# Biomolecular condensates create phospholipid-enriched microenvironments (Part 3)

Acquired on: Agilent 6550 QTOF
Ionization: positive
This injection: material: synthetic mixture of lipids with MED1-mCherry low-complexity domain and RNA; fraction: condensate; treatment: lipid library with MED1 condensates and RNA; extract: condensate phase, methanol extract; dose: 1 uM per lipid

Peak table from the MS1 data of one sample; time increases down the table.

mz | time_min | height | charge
291.263 | 4.87 | 1.8e4 | -
774.590 | 5.15 | 1.7e4 | -
745.557 | 5.25 | 2.9e4 | -
1080.798 | 5.27 | 2.8e4 | -
549.417 | 5.32 | 2.2e4 | -
393.210 | 5.32 | 1.6e4 | -
730.538 | 5.37 | 1.9e4 | -
704.523 | 5.46 | 2.5e4 | -
982.597 | 5.48 | 2.2e4 | -
1124.824 | 5.76 | 3.5e4 | 1
368.255 | 5.80 | 2.0e4 | -
557.414 | 5.93 | 2.2e4 | -
208.170 | 6.06 | 3.0e4 | -
1168.850 | 6.14 | 3.0e4 | 1
579.428 | 6.29 | 3.2e4 | 2
210.080 | 6.41 | 3.9e4 | -
1212.877 | 6.51 | 2.2e4 | -
901.237 | 6.57 | 1.8e4 | -
389.256 | 6.59 | 2.6e4 | -
317.056 | 6.61 | 2.0e4 | -
368.255 | 6.64 | 1.9e4 | -
601.441 | 6.66 | 3.7e4 | 2
317.083 | 6.72 | 1.7e4 | -
282.207 | 6.79 | 1.9e4 | -
302.197 | 6.87 | 1.8e4 | -
141.066 | 6.89 | 3.2e4 | -
623.454 | 6.95 | 3.6e4 | 2
249.108 | 7.04 | 3.9e4 | -
173.092 | 7.09 | 2.3e4 | -
296.107 | 7.10 | 3.7e4 | -
233.114 | 7.14 | 2.0e4 | -
609.146 | 7.15 | 3.8e4 | -
901.237 | 7.15 | 3.5e4 | -
645.467 | 7.27 | 3.5e4 | 2
282.207 | 7.29 | 2.3e4 | -
130.159 | 7.29 | 2.1e4 | -
368.254 | 7.29 | 1.8e4 | -
275.175 | 7.47 | 2.7e4 | -
120.081 | 7.48 | 1.9e4 | -
667.480 | 7.57 | 3.6e4 | 2
182.081 | 7.63 | 2.5e4 | -
427.389 | 7.73 | 4.1e4 | -
139.122 | 7.73 | 1.5e4 | -
372.078 | 7.75 | 1.7e4 | -
331.054 | 7.78 | 3.2e4 | -
689.493 | 7.81 | 2.7e4 | 2
125.107 | 7.83 | 2.3e4 | -
155.081 | 7.83 | 1.4e4 | -
368.254 | 7.83 | 1.2e4 | -
629.153 | 7.85 | 3.9e4 | -
220.170 | 7.85 | 1.6e4 | -
224.127 | 7.86 | 2.2e4 | -
272.080 | 7.86 | 2.0e4 | -
943.225 | 7.86 | 1.9e4 | -
148.097 | 7.88 | 4.0e4 | -
176.094 | 7.88 | 2.6e4 | -
275.111 | 7.88 | 1.5e4 | -
253.135 | 7.88 | 1.1e4 | -
150.059 | 7.91 | 2.8e4 | -
323.136 | 7.91 | 1.5e4 | -
86.096 | 7.95 | 2.0e4 | -
236.166 | 7.95 | 1.5e4 | -
442.281 | 7.96 | 2.0e4 | -
408.275 | 7.96 | 2.0e4 | -
456.296 | 7.96 | 1.7e4 | -
236.182 | 7.96 | 1.3e4 | -
250.144 | 7.98 | 1.3e4 | -
138.091 | 8.00 | 3.1e4 | -
278.183 | 8.00 | 1.1e4 | -
321.315 | 8.03 | 2.2e4 | -
307.200 | 8.03 | 1.3e4 | -
285.242 | 8.06 | 1.2e4 | -
711.507 | 8.08 | 1.9e4 | 2
224.209 | 8.11 | 1.2e4 | -
144.066 | 8.13 | 2.5e4 | -
121.051 | 8.13 | 2.3e4 | -
383.255 | 8.13 | 1.8e4 | -
167.080 | 8.14 | 1.6e4 | -
171.141 | 8.14 | 1.3e4 | -
609.147 | 8.14 | 1.0e4 | -
442.281 | 8.16 | 1.7e4 | -
456.296 | 8.16 | 1.3e4 | -
280.191 | 8.16 | 1.1e4 | -
86.096 | 8.18 | 2.0e4 | -
425.287 | 8.20 | 2.6e4 | 1
335.231 | 8.20 | 1.3e4 | -
747.535 | 8.21 | 3.1e4 | 2
130.123 | 8.23 | 1.2e4 | -
393.058 | 8.24 | 1.5e4 | -
323.185 | 8.24 | 1.5e4 | -
352.231 | 8.26 | 1.8e4 | -
240.232 | 8.28 | 1.6e4 | -
338.233 | 8.28 | 1.4e4 | -
124.078 | 8.28 | 9.8e3 | -
229.119 | 8.29 | 2.1e4 | -
327.252 | 8.29 | 1.1e4 | -
229.143 | 8.29 | 1.1e4 | -
250.181 | 8.29 | 8.8e3 | -
279.160 | 8.31 | 2.4e4 | -
309.173 | 8.31 | 2.1e4 | -
